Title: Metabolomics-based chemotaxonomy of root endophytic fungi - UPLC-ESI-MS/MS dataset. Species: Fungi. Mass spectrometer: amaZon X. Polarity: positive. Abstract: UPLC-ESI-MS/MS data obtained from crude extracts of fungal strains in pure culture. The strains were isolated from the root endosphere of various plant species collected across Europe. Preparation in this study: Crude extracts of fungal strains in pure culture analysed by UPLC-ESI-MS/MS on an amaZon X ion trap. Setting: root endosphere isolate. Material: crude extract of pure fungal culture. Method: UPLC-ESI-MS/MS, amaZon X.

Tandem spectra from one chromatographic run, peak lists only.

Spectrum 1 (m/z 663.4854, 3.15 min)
219.8655 9
301.8763 9
333.0357 12
334.0099 12
383.0021 12
404.0242 9
495.0486 21
496.0248 10
526.7095 12
551.1337 64
551.5292 15
561.0240 11
579.8858 10
594.0248 11
600.9643 11
607.3408 100
608.4078 9
618.8342 9
627.2818 10
643.5891 15
644.1364 10
646.0845 9

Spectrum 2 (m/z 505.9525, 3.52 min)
229.0220 28
253.1156 42
323.8153 74
335.0869 36
374.9670 42
399.8199 28
418.9651 52
440.9253 35
441.9308 31
443.8834 45
445.8177 40
452.0667 29
457.9596 38
459.0788 80
467.9970 42
486.0371 100
486.9344 76
487.8180 38
487.9976 39
488.9911 54
489.1902 30
496.1156 30

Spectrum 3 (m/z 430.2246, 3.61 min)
154.8063 34
165.0841 12
209.0429 46
220.9653 16
222.9911 26
234.0336 60
248.8966 12
251.8320 59
297.0844 21
309.9834 30
336.9192 17
351.9594 17
369.0523 13
381.0234 26
387.9908 15
391.8170 21
398.0923 44
399.1043 100
410.0635 17
410.9953 39
412.1157 85
413.0836 59

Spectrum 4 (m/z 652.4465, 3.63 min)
244.0732 98
264.0535 40
294.9908 28
319.9551 25
360.8029 21
426.8967 26
428.9282 26
440.1281 38
441.7716 22
476.8344 21
494.0218 27
512.3308 29
538.9592 30
554.0530 25
574.9631 23
576.1297 33
579.4908 28
605.9918 23
632.0971 100
634.1293 92
635.0688 51
635.2886 27

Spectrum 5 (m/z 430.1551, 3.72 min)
150.8968 10
214.1465 14
217.9281 10
222.0528 8
233.9666 19
271.9977 9
299.9279 16
309.9731 21
345.7714 8
369.9930 8
372.0528 9
380.8965 7
393.8660 13
394.1833 11
394.8983 13
400.7764 8
409.8036 9
410.0282 8
410.2157 7
412.1387 100
413.0463 33
428.0969 25

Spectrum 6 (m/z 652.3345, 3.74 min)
224.1156 27
322.8969 44
346.9282 46
440.1011 51
442.0392 44
456.8971 34
461.9672 49
469.9636 61
470.1414 56
470.9909 100
472.9188 42
473.7374 39
484.8663 27
529.4291 40
543.1783 46
543.9282 52
617.0514 48
621.1259 41
622.9913 36
634.3420 31
635.1155 64
650.0265 30

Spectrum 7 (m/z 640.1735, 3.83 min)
250.8578 7
376.8344 6
395.7165 7
395.8882 6
413.9497 31
414.8985 9
441.9049 6
456.8765 10
457.7989 13
458.9352 16
459.8374 17
460.8363 13
478.8872 11
512.1469 6
555.1483 6
596.2645 6
605.1790 8
606.6587 7
620.0876 11
621.2387 100
622.2281 23
623.2121 10

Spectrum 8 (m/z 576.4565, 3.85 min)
161.1404 2
288.0216 2
326.1317 3
352.7206 2
382.0532 3
394.1625 4
394.8784 15
395.8193 6
396.1279 7
401.9290 3
412.9153 3
414.1303 100
415.0814 23
426.9051 3
457.2094 3
457.8707 2
461.0222 3
479.4307 2
513.9641 2
556.0692 8
558.0795 10
559.0370 5

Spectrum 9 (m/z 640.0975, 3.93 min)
227.8966 35
289.8660 36
381.0844 35
390.8968 46
429.0220 45
477.8122 31
513.0007 49
527.7091 40
529.0859 52
574.9568 61
577.0224 31
591.1211 43
601.8920 30
602.4279 42
605.9501 40
611.2408 49
620.1967 57
620.9835 52
621.2350 100
621.9783 60
622.2635 57
623.1093 32

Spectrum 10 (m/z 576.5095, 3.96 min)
176.9279 9
217.0486 14
363.2392 10
381.1799 11
390.9092 20
392.1158 8
412.1378 9
414.1359 100
415.1210 11
433.7554 10
439.8659 9
462.2093 8
470.8968 9
495.0221 8
516.0083 17
529.8629 11
539.0216 8
556.2176 9
556.8707 9
558.0144 31
558.2727 8
574.3422 12

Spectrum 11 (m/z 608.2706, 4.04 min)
309.0337 8
371.0400 10
376.9460 12
394.8969 11
412.0533 9
428.9835 8
502.8999 13
534.7130 14
546.0476 11
546.8881 7
556.2085 8
561.1796 12
564.0641 11
572.2664 15
574.1777 8
587.5004 8
588.0878 30
588.8740 15
589.1501 8
591.2680 100
591.9695 18
592.2998 25

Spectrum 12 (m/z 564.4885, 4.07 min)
231.8969 49
306.0352 33
307.8929 75
310.9905 52
323.9281 41
351.9292 46
376.9905 55
407.2729 32
435.2093 36
442.8971 42
483.0225 48
492.1158 57
501.9797 42
515.0530 30
531.8811 42
534.1543 92
534.9329 35
544.9304 43
545.2015 40
546.0726 85
547.1450 80
548.3679 100
